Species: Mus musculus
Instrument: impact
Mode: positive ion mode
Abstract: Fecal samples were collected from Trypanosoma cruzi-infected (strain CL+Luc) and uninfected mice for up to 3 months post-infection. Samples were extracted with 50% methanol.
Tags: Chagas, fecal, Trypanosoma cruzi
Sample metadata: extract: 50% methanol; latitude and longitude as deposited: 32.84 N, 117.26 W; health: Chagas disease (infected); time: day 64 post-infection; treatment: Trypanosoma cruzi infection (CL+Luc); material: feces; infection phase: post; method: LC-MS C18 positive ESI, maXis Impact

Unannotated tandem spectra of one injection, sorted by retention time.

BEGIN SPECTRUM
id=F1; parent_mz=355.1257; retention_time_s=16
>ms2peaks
(128.075 : 5)
(130.091 : 8)
(146.980 : 8)
(147.115 : 6)
(159.029 : 6)
(172.940 : 9)
(173.046 : 75)
(174.050 : 6)
(174.899 : 11)
(175.059 : 7)
(203.055 : 100)
(204.059 : 5)
(206.048 : 56)
(208.002 : 13)
(209.021 : 10)
(222.020 : 6)
(227.146 : 5)
(311.196 : 7)
END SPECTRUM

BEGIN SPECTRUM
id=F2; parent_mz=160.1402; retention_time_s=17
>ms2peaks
(58.073 : 5)
(60.088 : 12)
(70.071 : 6)
(83.054 : 20)
(84.049 : 13)
(84.085 : 6)
(85.018 : 8)
(86.999 : 5)
(101.017 : 6)
(101.064 : 30)
(103.029 : 6)
(115.029 : 7)
(120.960 : 4)
(121.038 : 12)
(123.017 : 4)
(133.038 : 19)
(151.051 : 7)
(160.137 : 100)
END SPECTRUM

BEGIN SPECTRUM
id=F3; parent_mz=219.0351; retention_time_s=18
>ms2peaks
(84.086 : 13)
(101.013 : 71)
(113.012 : 14)
(119.023 : 98)
(121.021 : 12)
(129.007 : 84)
(131.022 : 41)
(137.032 : 33)
(143.022 : 42)
(144.987 : 11)
(147.018 : 100)
(149.017 : 12)
(149.032 : 22)
(155.025 : 15)
(159.020 : 18)
(161.034 : 35)
(162.998 : 23)
(189.006 : 22)
END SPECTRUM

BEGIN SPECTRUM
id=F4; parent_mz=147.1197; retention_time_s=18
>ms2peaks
(84.049 : 59)
(84.085 : 100)
(85.052 : 7)
(85.090 : 5)
(87.049 : 15)
END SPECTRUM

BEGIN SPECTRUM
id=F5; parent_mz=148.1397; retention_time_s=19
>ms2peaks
(68.987 : 8)
(84.049 : 91)
(84.086 : 100)
(86.998 : 43)
(87.051 : 5)
(96.994 : 11)
(100.029 : 9)
(101.012 : 5)
(102.059 : 6)
(105.008 : 35)
(110.012 : 7)
(118.039 : 8)
(119.024 : 5)
(123.017 : 16)
(128.023 : 11)
(146.033 : 6)
(146.122 : 5)
(148.137 : 53)
END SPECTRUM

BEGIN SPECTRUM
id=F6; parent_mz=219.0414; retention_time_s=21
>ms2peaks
(101.013 : 57)
(103.011 : 10)
(113.012 : 23)
(119.023 : 72)
(129.007 : 66)
(131.023 : 30)
(137.034 : 25)
(143.024 : 32)
(144.987 : 12)
(147.018 : 100)
(149.017 : 13)
(149.032 : 15)
(155.022 : 13)
(161.034 : 25)
(162.998 : 37)
(164.995 : 13)
(173.033 : 14)
(190.993 : 18)
END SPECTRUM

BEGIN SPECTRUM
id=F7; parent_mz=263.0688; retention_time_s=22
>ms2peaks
(101.013 : 47)
(119.024 : 53)
(122.075 : 46)
(129.007 : 74)
(131.023 : 60)
(143.023 : 50)
(144.053 : 27)
(145.039 : 27)
(147.018 : 88)
(155.023 : 68)
(161.034 : 29)
(162.998 : 52)
(171.017 : 28)
(173.033 : 89)
(185.034 : 33)
(190.993 : 65)
(200.978 : 24)
(218.987 : 100)
END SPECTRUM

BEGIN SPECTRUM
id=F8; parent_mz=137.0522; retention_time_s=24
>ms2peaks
(82.044 : 9)
(91.060 : 4)
(92.029 : 14)
(93.049 : 19)
(94.045 : 16)
(110.039 : 45)
(119.040 : 100)
(120.039 : 7)
(121.042 : 7)
(137.049 : 74)
END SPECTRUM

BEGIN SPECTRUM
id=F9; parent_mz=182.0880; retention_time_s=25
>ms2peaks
(91.059 : 100)
(95.054 : 42)
(107.054 : 21)
(113.013 : 27)
(119.054 : 78)
(120.983 : 17)
(123.048 : 50)
(131.022 : 49)
(136.079 : 80)
(138.969 : 16)
(138.994 : 22)
(149.033 : 43)
(154.990 : 18)
(156.979 : 18)
(157.006 : 21)
(171.030 : 14)
(173.000 : 16)
(174.991 : 21)
END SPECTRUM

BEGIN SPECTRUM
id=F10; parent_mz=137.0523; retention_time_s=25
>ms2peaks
(82.044 : 11)
(92.029 : 15)
(93.050 : 25)
(94.045 : 21)
(95.066 : 5)
(109.055 : 5)
(110.039 : 58)
(111.043 : 5)
(119.039 : 89)
(120.025 : 5)
(120.042 : 10)
(121.044 : 18)
(137.050 : 100)
END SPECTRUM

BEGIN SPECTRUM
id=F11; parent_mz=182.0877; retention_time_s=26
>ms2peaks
(91.059 : 100)
(95.053 : 55)
(105.050 : 13)
(107.053 : 21)
(113.013 : 19)
(119.053 : 73)
(120.984 : 10)
(123.048 : 62)
(131.024 : 52)
(136.080 : 89)
(138.996 : 16)
(149.032 : 36)
(154.994 : 13)
(156.978 : 20)
(157.006 : 16)
(171.028 : 10)
(173.001 : 13)
(174.990 : 17)
END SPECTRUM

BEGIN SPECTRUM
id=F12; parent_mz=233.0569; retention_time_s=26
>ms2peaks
(98.980 : 14)
(101.012 : 29)
(113.014 : 40)
(115.029 : 21)
(119.024 : 35)
(123.010 : 15)
(129.006 : 17)
(131.023 : 100)
(133.026 : 15)
(133.037 : 22)
(141.008 : 22)
(143.021 : 19)
(147.019 : 44)
(149.034 : 43)
(155.024 : 37)
(159.019 : 26)
(162.997 : 15)
(173.033 : 53)
END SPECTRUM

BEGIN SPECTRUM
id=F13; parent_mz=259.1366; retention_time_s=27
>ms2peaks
(84.050 : 13)
(84.086 : 100)
(86.101 : 14)
(114.059 : 13)
(129.005 : 12)
(131.023 : 26)
(133.039 : 11)
(142.052 : 14)
(143.025 : 13)
(144.055 : 12)
(161.034 : 19)
(162.064 : 17)
(168.106 : 21)
(170.084 : 24)
(173.034 : 13)
(195.116 : 55)
(213.127 : 52)
(231.039 : 11)
END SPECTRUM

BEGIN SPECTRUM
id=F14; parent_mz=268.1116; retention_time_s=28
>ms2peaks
(84.085 : 6)
(119.040 : 8)
(122.075 : 8)
(136.066 : 100)
(137.050 : 100)
(137.110 : 10)
(138.055 : 6)
(143.023 : 4)
(152.061 : 14)
(173.037 : 5)
(221.167 : 18)
(266.186 : 10)
END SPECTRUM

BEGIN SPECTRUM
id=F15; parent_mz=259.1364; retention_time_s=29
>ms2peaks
(84.048 : 9)
(84.086 : 100)
(113.014 : 8)
(114.059 : 10)
(122.100 : 13)
(130.052 : 9)
(131.021 : 10)
(133.038 : 7)
(137.049 : 9)
(142.055 : 11)
(149.032 : 9)
(161.035 : 9)
(162.063 : 7)
(168.106 : 18)
(170.085 : 22)
(195.116 : 32)
(213.028 : 10)
(213.127 : 55)
END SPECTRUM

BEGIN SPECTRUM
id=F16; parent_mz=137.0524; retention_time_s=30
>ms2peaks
(82.045 : 9)
(92.029 : 10)
(93.049 : 9)
(94.045 : 15)
(110.040 : 54)
(119.040 : 68)
(120.023 : 4)
(120.041 : 3)
(121.043 : 6)
(137.050 : 100)
END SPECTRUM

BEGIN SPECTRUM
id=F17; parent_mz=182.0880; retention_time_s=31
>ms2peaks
(91.059 : 100)
(92.062 : 6)
(95.054 : 41)
(97.974 : 8)
(105.050 : 11)
(107.054 : 24)
(109.070 : 6)
(113.013 : 8)
(118.069 : 5)
(119.053 : 61)
(123.048 : 51)
(131.023 : 11)
(135.095 : 6)
(136.080 : 73)
(137.084 : 6)
(147.047 : 9)
(148.044 : 7)
(149.035 : 10)
END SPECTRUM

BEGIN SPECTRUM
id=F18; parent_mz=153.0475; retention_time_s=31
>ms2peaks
(70.983 : 5)
(81.015 : 10)
(86.998 : 20)
(88.001 : 7)
(88.995 : 9)
(95.067 : 14)
(96.994 : 5)
(98.982 : 6)
(105.010 : 14)
(107.007 : 8)
(108.025 : 6)
(110.014 : 6)
(110.039 : 100)
(123.019 : 13)
(128.024 : 13)
(135.034 : 13)
(136.017 : 29)
(153.044 : 13)
END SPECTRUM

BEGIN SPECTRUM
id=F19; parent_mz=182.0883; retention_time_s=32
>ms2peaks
(91.059 : 100)
(92.062 : 6)
(95.054 : 39)
(97.974 : 6)
(105.048 : 15)
(107.054 : 24)
(109.070 : 6)
(113.967 : 6)
(118.069 : 10)
(119.053 : 58)
(123.048 : 44)
(131.024 : 6)
(135.095 : 5)
(136.080 : 58)
(147.047 : 8)
(148.043 : 7)
(149.034 : 7)
(156.979 : 5)
END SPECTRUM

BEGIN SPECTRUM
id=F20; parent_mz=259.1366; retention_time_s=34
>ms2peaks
(84.086 : 100)
(85.088 : 4)
(114.059 : 9)
(130.054 : 5)
(142.053 : 8)
(149.032 : 5)
(168.106 : 13)
(170.085 : 15)
(195.116 : 49)
(196.119 : 6)
(213.126 : 37)
(214.128 : 4)
END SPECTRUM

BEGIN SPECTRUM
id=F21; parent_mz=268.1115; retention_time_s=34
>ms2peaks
(84.086 : 6)
(110.077 : 5)
(119.039 : 4)
(136.066 : 100)
(137.050 : 68)
(137.112 : 14)
(138.051 : 6)
(152.059 : 8)
(221.168 : 22)
(266.190 : 8)
END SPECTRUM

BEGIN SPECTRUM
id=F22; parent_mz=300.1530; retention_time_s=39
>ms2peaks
(84.086 : 6)
(96.048 : 6)
(110.076 : 13)
(114.063 : 5)
(116.074 : 5)
(121.070 : 100)
(122.066 : 7)
(133.070 : 6)
(149.013 : 7)
(150.094 : 38)
(153.045 : 5)
(162.061 : 10)
(166.078 : 7)
(198.984 : 5)
(234.151 : 5)
(238.009 : 8)
(282.134 : 7)
(298.177 : 5)
END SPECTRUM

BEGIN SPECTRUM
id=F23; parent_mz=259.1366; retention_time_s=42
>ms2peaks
(84.047 : 11)
(84.086 : 100)
(85.089 : 7)
(86.101 : 29)
(98.980 : 6)
(114.058 : 7)
(126.070 : 13)
(128.032 : 6)
(129.107 : 15)
(130.054 : 24)
(142.052 : 9)
(152.074 : 7)
(168.105 : 12)
(170.086 : 6)
(195.116 : 26)
(196.117 : 7)
(213.127 : 26)
(257.116 : 9)
END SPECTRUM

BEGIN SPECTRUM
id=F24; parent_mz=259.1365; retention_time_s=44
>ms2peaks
(84.086 : 100)
(86.101 : 26)
(98.978 : 6)
(122.098 : 6)
(125.004 : 6)
(128.076 : 9)
(130.054 : 8)
(130.091 : 8)
(142.054 : 8)
(150.062 : 6)
(152.073 : 7)
(155.022 : 6)
(168.104 : 8)
(170.086 : 13)
(195.115 : 32)
(207.020 : 5)
(213.126 : 27)
(242.074 : 9)
END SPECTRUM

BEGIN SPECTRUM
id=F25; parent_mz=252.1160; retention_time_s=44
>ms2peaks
(84.086 : 6)
(110.076 : 6)
(118.069 : 8)
(134.066 : 6)
(136.065 : 100)
(137.050 : 26)
(144.050 : 6)
(149.075 : 7)
(150.060 : 6)
(161.076 : 7)
(162.078 : 8)
(163.054 : 7)
(190.055 : 5)
(201.021 : 6)
(208.062 : 8)
(219.031 : 6)
(234.956 : 19)
(236.064 : 5)
END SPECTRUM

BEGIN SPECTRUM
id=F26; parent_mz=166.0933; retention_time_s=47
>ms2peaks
(84.964 : 6)
(91.059 : 8)
(93.075 : 7)
(103.059 : 79)
(105.050 : 14)
(120.085 : 100)
(121.087 : 4)
END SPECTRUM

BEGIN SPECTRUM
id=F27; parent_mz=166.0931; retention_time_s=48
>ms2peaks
(77.043 : 5)
(79.059 : 4)
(84.964 : 7)
(91.059 : 7)
(93.075 : 7)
(95.055 : 6)
(103.059 : 73)
(104.062 : 4)
(105.049 : 14)
(120.085 : 100)
(121.088 : 7)
END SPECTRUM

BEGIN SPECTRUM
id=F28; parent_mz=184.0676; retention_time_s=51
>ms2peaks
(91.058 : 9)
(94.071 : 7)
(97.973 : 36)
(108.049 : 9)
(113.967 : 19)
(118.946 : 13)
(120.046 : 6)
(123.048 : 7)
(128.941 : 6)
(131.978 : 15)
(136.079 : 7)
(138.058 : 11)
(148.043 : 100)
(149.046 : 7)
(150.061 : 11)
(159.975 : 6)
(166.053 : 15)
(176.984 : 10)
END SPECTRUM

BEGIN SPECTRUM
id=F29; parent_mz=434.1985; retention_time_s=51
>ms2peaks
(127.091 : 24)
(137.049 : 49)
(159.065 : 14)
(169.100 : 100)
(183.116 : 13)
(201.070 : 40)
(230.050 : 12)
(246.033 : 18)
(257.201 : 12)
(272.145 : 14)
(289.170 : 11)
(291.186 : 11)
(306.133 : 18)
(323.161 : 26)
(374.165 : 12)
(392.183 : 49)
(393.190 : 17)
(416.182 : 15)
END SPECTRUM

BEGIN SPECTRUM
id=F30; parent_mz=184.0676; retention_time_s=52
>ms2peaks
(81.040 : 8)
(91.057 : 9)
(97.974 : 45)
(108.047 : 9)
(113.968 : 23)
(114.969 : 8)
(118.945 : 12)
(126.059 : 17)
(131.978 : 15)
(134.064 : 8)
(136.957 : 12)
(138.060 : 10)
(142.989 : 11)
(148.043 : 100)
(150.059 : 14)
(166.054 : 15)
(174.989 : 7)
(176.984 : 12)
END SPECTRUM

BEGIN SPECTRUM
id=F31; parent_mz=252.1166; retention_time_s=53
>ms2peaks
(118.070 : 12)
(119.040 : 6)
(120.086 : 5)
(136.066 : 100)
(137.049 : 19)
(149.074 : 7)
(150.059 : 7)
(161.076 : 7)
(162.058 : 7)
(163.054 : 6)
(208.064 : 7)
(232.083 : 5)
(234.953 : 17)
END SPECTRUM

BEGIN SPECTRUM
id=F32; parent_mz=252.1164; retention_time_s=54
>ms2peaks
(118.068 : 6)
(119.042 : 5)
(136.066 : 100)
(137.050 : 26)
(144.047 : 6)
(149.074 : 10)
(150.058 : 4)
(161.075 : 6)
(162.057 : 5)
(163.056 : 4)
(208.063 : 7)
(216.942 : 4)
(232.084 : 6)
(234.953 : 17)
END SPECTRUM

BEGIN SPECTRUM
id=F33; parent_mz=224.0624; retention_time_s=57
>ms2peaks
(116.054 : 12)
(132.085 : 11)
(134.063 : 23)
(144.049 : 18)
(162.059 : 100)
(163.062 : 6)
(164.039 : 9)
(174.991 : 6)
(184.975 : 5)
END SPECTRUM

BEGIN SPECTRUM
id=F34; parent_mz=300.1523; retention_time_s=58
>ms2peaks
(84.086 : 5)
(91.060 : 4)
(103.058 : 5)
(108.050 : 5)
(110.074 : 7)
(116.077 : 4)
(121.069 : 100)
(122.069 : 7)
(130.092 : 7)
(136.065 : 15)
(150.095 : 34)
(162.057 : 5)
(212.921 : 5)
(219.997 : 5)
(221.039 : 6)
(238.005 : 6)
(254.124 : 5)
(282.134 : 5)
END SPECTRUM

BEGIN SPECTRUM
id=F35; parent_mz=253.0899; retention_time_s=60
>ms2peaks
(118.069 : 16)
(120.084 : 11)
(136.066 : 39)
(137.050 : 100)
(138.051 : 8)
(144.048 : 9)
(149.075 : 15)
(150.057 : 10)
(161.074 : 13)
(163.054 : 10)
(169.934 : 6)
(180.058 : 7)
(193.062 : 16)
(198.935 : 10)
(207.075 : 9)
(216.945 : 19)
(234.954 : 66)
(235.959 : 7)
END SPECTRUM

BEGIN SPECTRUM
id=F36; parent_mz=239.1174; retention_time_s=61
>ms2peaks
(81.039 : 11)
(84.087 : 8)
(123.046 : 7)
(132.049 : 11)
(136.078 : 8)
(146.100 : 11)
(150.059 : 100)
(151.061 : 8)
(152.042 : 7)
(162.060 : 18)
(169.937 : 11)
(178.055 : 9)
(179.060 : 32)
(180.037 : 7)
(183.920 : 8)
(203.939 : 9)
(204.949 : 8)
(224.093 : 9)
END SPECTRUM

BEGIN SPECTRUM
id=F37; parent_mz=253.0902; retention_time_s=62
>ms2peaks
(84.086 : 4)
(118.070 : 7)
(136.065 : 18)
(137.049 : 100)
(144.049 : 7)
(149.076 : 8)
(161.075 : 10)
(193.060 : 4)
(198.934 : 10)
(216.944 : 13)
(234.955 : 48)
END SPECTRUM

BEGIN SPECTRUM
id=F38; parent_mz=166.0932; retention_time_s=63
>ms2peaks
(79.060 : 5)
(91.059 : 8)
(93.075 : 9)
(95.054 : 5)
(103.059 : 82)
(104.062 : 5)
(105.049 : 12)
(120.085 : 100)
(121.088 : 6)
END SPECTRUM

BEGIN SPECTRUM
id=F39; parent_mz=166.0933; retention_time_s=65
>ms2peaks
(79.060 : 6)
(91.059 : 7)
(93.075 : 6)
(95.054 : 5)
(103.059 : 80)
(104.062 : 6)
(105.049 : 12)
(120.085 : 100)
(121.088 : 5)
END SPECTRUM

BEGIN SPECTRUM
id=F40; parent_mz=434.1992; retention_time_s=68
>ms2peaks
(84.086 : 11)
(127.091 : 42)
(159.063 : 21)
(169.101 : 100)
(183.117 : 13)
(198.164 : 11)
(201.073 : 71)
(240.174 : 19)
(257.199 : 20)
(266.105 : 11)
(267.187 : 13)
(272.146 : 11)
(289.171 : 13)
(306.134 : 21)
(323.160 : 30)
(374.173 : 19)
(392.181 : 39)
(416.178 : 20)
END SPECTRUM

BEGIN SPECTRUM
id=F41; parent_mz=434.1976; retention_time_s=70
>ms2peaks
(127.090 : 30)
(151.092 : 13)
(159.062 : 17)
(169.100 : 100)
(170.104 : 11)
(201.073 : 56)
(235.057 : 17)
(240.174 : 15)
(257.198 : 12)
(267.185 : 11)
(272.145 : 13)
(289.170 : 11)
(306.134 : 21)
(323.159 : 25)
(374.170 : 23)
(375.168 : 13)
(392.180 : 29)
(416.178 : 15)
END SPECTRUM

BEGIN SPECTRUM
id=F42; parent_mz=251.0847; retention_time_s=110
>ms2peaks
(84.085 : 4)
(137.051 : 54)
(198.931 : 16)
(216.944 : 22)
(234.906 : 6)
(234.955 : 100)
END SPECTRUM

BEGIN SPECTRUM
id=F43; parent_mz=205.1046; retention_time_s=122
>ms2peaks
(91.060 : 7)
(115.059 : 20)
(118.069 : 82)
(130.068 : 26)
(132.085 : 22)
(138.967 : 11)
(142.069 : 23)
(143.076 : 36)
(144.052 : 10)
(144.085 : 28)
(146.064 : 100)
(156.978 : 10)
(159.096 : 14)
(162.057 : 17)
(170.063 : 9)
(174.990 : 38)
(184.974 : 10)
(188.076 : 14)
END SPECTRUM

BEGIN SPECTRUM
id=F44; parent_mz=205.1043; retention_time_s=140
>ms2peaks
(91.059 : 6)
(115.058 : 17)
(117.062 : 10)
(118.069 : 100)
(130.070 : 19)
(132.085 : 23)
(142.069 : 19)
(143.077 : 41)
(144.084 : 36)
(146.064 : 78)
(155.063 : 6)
(159.097 : 20)
(170.064 : 24)
(174.989 : 8)
(188.074 : 10)
END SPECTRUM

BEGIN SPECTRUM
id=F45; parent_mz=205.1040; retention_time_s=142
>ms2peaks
(91.059 : 6)
(115.058 : 21)
(117.062 : 18)
(118.069 : 100)
(119.072 : 8)
(130.070 : 23)
(132.085 : 32)
(142.069 : 23)
(143.076 : 52)
(144.085 : 44)
(146.064 : 94)
(147.068 : 5)
(156.979 : 5)
(159.096 : 16)
(160.082 : 5)
(170.064 : 15)
(174.988 : 8)
(188.074 : 11)
END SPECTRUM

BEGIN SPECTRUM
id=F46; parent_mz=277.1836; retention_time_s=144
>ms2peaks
(82.069 : 8)
(100.080 : 100)
(116.074 : 9)
(118.090 : 72)
(120.084 : 9)
(128.075 : 7)
(130.068 : 7)
(130.090 : 7)
(134.951 : 7)
(136.080 : 28)
(152.076 : 9)
(169.937 : 8)
(198.936 : 7)
(216.941 : 16)
(233.167 : 10)
(234.955 : 69)
(236.954 : 9)
(252.965 : 23)
END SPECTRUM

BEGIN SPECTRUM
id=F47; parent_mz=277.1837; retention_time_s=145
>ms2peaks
(70.071 : 6)
(72.085 : 6)
(82.070 : 13)
(100.080 : 100)
(113.065 : 7)
(116.075 : 9)
(118.090 : 86)
(120.085 : 7)
(134.067 : 7)
(136.080 : 38)
(152.075 : 6)
(198.933 : 9)
(216.945 : 14)
(234.955 : 69)
(235.955 : 9)
(236.954 : 8)
(252.965 : 20)
(253.970 : 6)
END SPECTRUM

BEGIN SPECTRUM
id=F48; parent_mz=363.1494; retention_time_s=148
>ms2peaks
(72.085 : 10)
(84.050 : 7)
(84.086 : 9)
(86.041 : 6)
(86.102 : 11)
(110.073 : 7)
(130.071 : 8)
(136.081 : 7)
(144.108 : 6)
(170.080 : 7)
(232.109 : 7)
(260.105 : 28)
(261.114 : 7)
(278.115 : 41)
(304.052 : 8)
(304.096 : 100)
(305.101 : 18)
(310.923 : 7)
END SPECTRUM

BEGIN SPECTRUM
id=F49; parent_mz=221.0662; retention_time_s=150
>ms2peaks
(84.089 : 5)
(107.065 : 26)
(108.073 : 90)
(159.082 : 7)
(169.067 : 8)
(170.074 : 6)
(185.085 : 74)
(186.093 : 100)
(187.095 : 5)
END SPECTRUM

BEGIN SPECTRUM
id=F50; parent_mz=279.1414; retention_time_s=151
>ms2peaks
(70.071 : 13)
(84.053 : 6)
(84.085 : 14)
(91.060 : 26)
(100.079 : 32)
(116.074 : 22)
(118.091 : 9)
(119.053 : 13)
(119.092 : 6)
(120.054 : 6)
(120.084 : 8)
(121.071 : 6)
(129.106 : 12)
(136.080 : 100)
(147.118 : 7)
(156.087 : 9)
(234.115 : 6)
(236.954 : 7)
END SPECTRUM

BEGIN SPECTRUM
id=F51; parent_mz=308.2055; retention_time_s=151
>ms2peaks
(84.048 : 11)
(84.086 : 11)
(107.092 : 11)
(121.032 : 10)
(130.089 : 11)
(136.061 : 13)
(137.111 : 95)
(150.083 : 14)
(195.117 : 13)
(202.051 : 13)
(220.182 : 13)
(221.169 : 58)
(222.165 : 12)
(262.194 : 16)
(264.210 : 100)
(266.189 : 48)
(267.188 : 13)
(286.941 : 11)
END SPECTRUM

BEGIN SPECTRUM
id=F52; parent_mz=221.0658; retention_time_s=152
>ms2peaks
(84.087 : 4)
(107.064 : 27)
(108.073 : 61)
(146.075 : 5)
(159.084 : 5)
(160.091 : 5)
(170.073 : 6)
(176.982 : 5)
(185.086 : 61)
(186.056 : 4)
(186.093 : 100)
(187.096 : 4)
END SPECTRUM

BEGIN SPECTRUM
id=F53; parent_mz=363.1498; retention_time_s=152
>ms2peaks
(84.088 : 5)
(86.040 : 11)
(86.101 : 9)
(110.074 : 5)
(167.109 : 5)
(176.075 : 5)
(232.110 : 10)
(260.105 : 35)
(261.108 : 6)
(276.097 : 4)
(278.116 : 46)
(279.113 : 4)
(304.096 : 100)
(305.101 : 14)
END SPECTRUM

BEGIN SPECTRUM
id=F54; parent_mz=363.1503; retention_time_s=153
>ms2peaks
(86.040 : 12)
(111.060 : 6)
(113.075 : 5)
(144.086 : 6)
(150.058 : 7)
(176.073 : 6)
(232.110 : 6)
(260.105 : 33)
(261.107 : 4)
(278.116 : 41)
(304.095 : 100)
(305.099 : 14)
END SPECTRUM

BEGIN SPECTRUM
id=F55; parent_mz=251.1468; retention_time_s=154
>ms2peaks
(84.085 : 11)
(117.039 : 10)
(118.070 : 9)
(132.084 : 8)
(135.048 : 35)
(144.089 : 6)
(145.032 : 20)
(149.018 : 6)
(162.061 : 7)
(163.043 : 100)
(164.050 : 6)
(174.988 : 7)
(187.031 : 7)
(189.140 : 7)
(198.921 : 6)
(216.944 : 18)
(234.954 : 66)
(251.147 : 6)
END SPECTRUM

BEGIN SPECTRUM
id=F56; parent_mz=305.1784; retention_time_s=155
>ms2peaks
(72.087 : 9)
(84.086 : 14)
(100.080 : 100)
(102.096 : 8)
(110.073 : 6)
(126.096 : 14)
(128.074 : 7)
(129.106 : 7)
(132.105 : 6)
(137.111 : 30)
(146.083 : 17)
(156.070 : 6)
(159.118 : 7)
(221.170 : 11)
(259.169 : 9)
(263.906 : 11)
(264.211 : 26)
(266.188 : 10)
END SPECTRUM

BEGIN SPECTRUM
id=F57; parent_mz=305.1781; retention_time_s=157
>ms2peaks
(84.085 : 10)
(86.101 : 12)
(100.080 : 100)
(101.082 : 7)
(102.096 : 8)
(110.073 : 9)
(126.095 : 10)
(132.106 : 10)
(136.080 : 7)
(137.111 : 38)
(146.065 : 7)
(146.086 : 40)
(156.071 : 7)
(220.185 : 8)
(221.168 : 17)
(263.904 : 6)
(264.208 : 29)
(266.189 : 14)
END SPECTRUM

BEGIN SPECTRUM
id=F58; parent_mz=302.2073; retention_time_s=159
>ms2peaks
(72.084 : 7)
(82.070 : 10)
(84.086 : 16)
(86.102 : 30)
(100.080 : 100)
(102.096 : 41)
(110.075 : 7)
(120.085 : 7)
(123.121 : 16)
(126.095 : 11)
(132.105 : 13)
(145.100 : 18)
(146.085 : 34)
(158.122 : 8)
(162.057 : 7)
(185.168 : 6)
(220.063 : 7)
(259.170 : 8)
END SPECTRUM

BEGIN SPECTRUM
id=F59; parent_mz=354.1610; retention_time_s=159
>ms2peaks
(84.086 : 8)
(86.100 : 5)
(107.997 : 5)
(118.036 : 13)
(120.084 : 8)
(121.032 : 7)
(130.036 : 17)
(136.079 : 7)
(147.062 : 100)
(148.065 : 6)
(150.062 : 8)
(152.075 : 10)
(162.060 : 10)
(164.075 : 11)
(224.092 : 18)
(259.113 : 6)
(330.032 : 6)
(336.145 : 11)
END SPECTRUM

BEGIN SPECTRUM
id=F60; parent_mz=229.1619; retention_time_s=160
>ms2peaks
(70.071 : 42)
(72.086 : 37)
(84.087 : 16)
(84.966 : 5)
(86.102 : 66)
(103.060 : 4)
(110.075 : 7)
(116.075 : 100)
(117.076 : 9)
(120.085 : 4)
(123.049 : 8)
(129.107 : 9)
(135.085 : 5)
(150.070 : 5)
(185.073 : 12)
(212.166 : 5)
END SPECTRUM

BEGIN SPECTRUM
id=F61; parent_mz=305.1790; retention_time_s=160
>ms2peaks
(82.070 : 7)
(84.086 : 7)
(86.100 : 5)
(100.080 : 100)
(110.075 : 7)
(128.076 : 5)
(130.090 : 5)
(132.106 : 10)
(137.111 : 49)
(145.100 : 6)
(146.086 : 35)
(158.121 : 5)
(220.184 : 7)
(221.168 : 20)
(259.168 : 6)
(262.195 : 6)
(264.210 : 32)
(266.188 : 17)
END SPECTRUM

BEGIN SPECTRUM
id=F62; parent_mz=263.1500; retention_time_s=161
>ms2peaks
(84.087 : 8)
(86.102 : 19)
(107.051 : 8)
(110.076 : 16)
(118.068 : 8)
(120.086 : 14)
(132.085 : 9)
(137.065 : 7)
(142.069 : 40)
(144.086 : 17)
(145.034 : 9)
(146.066 : 10)
(159.097 : 13)
(170.064 : 100)
(171.067 : 16)
(174.060 : 8)
(182.063 : 10)
(188.073 : 41)
END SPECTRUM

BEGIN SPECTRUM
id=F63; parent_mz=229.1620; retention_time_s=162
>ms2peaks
(70.071 : 34)
(72.087 : 40)
(84.086 : 5)
(86.101 : 59)
(107.053 : 5)
(116.074 : 100)
(117.078 : 4)
(121.067 : 7)
(123.050 : 8)
(149.064 : 7)
END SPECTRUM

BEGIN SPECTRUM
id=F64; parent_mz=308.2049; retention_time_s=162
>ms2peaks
(100.079 : 7)
(137.111 : 100)
(138.114 : 9)
(205.173 : 4)
(220.183 : 11)
(221.169 : 37)
(222.199 : 6)
(262.194 : 16)
(264.210 : 66)
(265.212 : 9)
(266.190 : 38)
(290.187 : 4)
END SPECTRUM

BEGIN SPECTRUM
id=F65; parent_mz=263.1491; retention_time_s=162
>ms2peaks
(84.086 : 6)
(86.101 : 15)
(107.053 : 6)
(118.069 : 5)
(132.087 : 7)
(133.030 : 4)
(137.064 : 5)
(142.069 : 23)
(144.084 : 6)
(145.080 : 8)
(146.062 : 6)
(158.102 : 4)
(159.094 : 5)
(170.064 : 100)
(171.066 : 10)
(188.074 : 28)
(197.041 : 5)
(261.133 : 4)
END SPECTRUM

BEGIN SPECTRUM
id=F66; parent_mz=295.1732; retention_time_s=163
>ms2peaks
(84.086 : 9)
(86.102 : 12)
(107.054 : 5)
(120.086 : 6)
(123.050 : 5)
(129.106 : 7)
(132.086 : 5)
(136.066 : 100)
(164.097 : 13)
(165.056 : 4)
(177.058 : 8)
(205.054 : 5)
END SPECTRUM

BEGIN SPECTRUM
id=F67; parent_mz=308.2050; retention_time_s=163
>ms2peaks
(84.085 : 5)
(137.111 : 100)
(138.113 : 7)
(205.173 : 6)
(220.183 : 9)
(221.168 : 37)
(222.170 : 6)
(222.199 : 8)
(262.194 : 12)
(264.209 : 62)
(265.214 : 7)
(266.188 : 34)
(267.192 : 4)
(290.190 : 4)
END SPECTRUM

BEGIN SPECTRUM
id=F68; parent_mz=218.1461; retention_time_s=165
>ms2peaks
(84.088 : 7)
(91.062 : 9)
(95.092 : 6)
(105.075 : 5)
(109.105 : 7)
(126.131 : 7)
(131.006 : 5)
(143.075 : 14)
(144.085 : 100)
(145.086 : 16)
(146.100 : 7)
(154.127 : 57)
(155.067 : 6)
(172.138 : 22)
END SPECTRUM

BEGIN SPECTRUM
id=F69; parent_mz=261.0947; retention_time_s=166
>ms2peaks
(84.087 : 7)
(110.075 : 5)
(115.058 : 5)
(142.068 : 18)
(143.074 : 4)
(145.082 : 7)
(146.063 : 5)
(170.063 : 100)
(171.067 : 9)
(188.075 : 33)
END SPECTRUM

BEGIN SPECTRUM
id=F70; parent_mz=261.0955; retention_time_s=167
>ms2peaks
(70.072 : 8)
(84.085 : 12)
(86.101 : 5)
(107.054 : 7)
(110.075 : 5)
(118.069 : 7)
(120.085 : 8)
(132.085 : 5)
(136.076 : 6)
(142.070 : 30)
(144.084 : 8)
(145.080 : 8)
(146.065 : 9)
(170.064 : 100)
(171.065 : 11)
(174.057 : 5)
(188.075 : 30)
(197.040 : 5)
END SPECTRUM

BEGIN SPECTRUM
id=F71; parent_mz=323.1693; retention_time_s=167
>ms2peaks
(70.071 : 10)
(84.086 : 19)
(86.101 : 12)
(120.084 : 10)
(123.095 : 32)
(128.073 : 12)
(130.090 : 9)
(136.080 : 9)
(142.089 : 10)
(144.085 : 100)
(145.088 : 14)
(147.050 : 12)
(155.123 : 21)
(156.082 : 18)
(162.059 : 20)
(164.071 : 10)
(201.124 : 13)
(220.111 : 11)
END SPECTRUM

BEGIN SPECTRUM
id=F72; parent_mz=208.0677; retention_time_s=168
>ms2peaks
(116.054 : 13)
(134.064 : 15)
(144.049 : 24)
(148.044 : 6)
(162.059 : 100)
(163.062 : 6)
END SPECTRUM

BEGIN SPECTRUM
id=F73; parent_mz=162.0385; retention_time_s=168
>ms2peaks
(79.060 : 5)
(89.044 : 36)
(105.051 : 8)
(106.069 : 5)
(107.053 : 7)
(116.053 : 100)
(117.059 : 7)
(128.029 : 7)
(133.057 : 10)
(134.065 : 37)
(144.048 : 72)
(145.053 : 11)
(146.063 : 10)
END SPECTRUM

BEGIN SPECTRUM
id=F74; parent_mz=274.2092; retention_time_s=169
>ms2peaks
(110.075 : 14)
(129.106 : 9)
(156.083 : 11)
(162.059 : 66)
(163.061 : 10)
(169.079 : 14)
(184.079 : 16)
(194.194 : 28)
(196.173 : 56)
(202.090 : 11)
(215.083 : 9)
(220.173 : 20)
(234.955 : 22)
(238.039 : 13)
(238.183 : 41)
(256.054 : 10)
(256.194 : 100)
(257.195 : 18)
END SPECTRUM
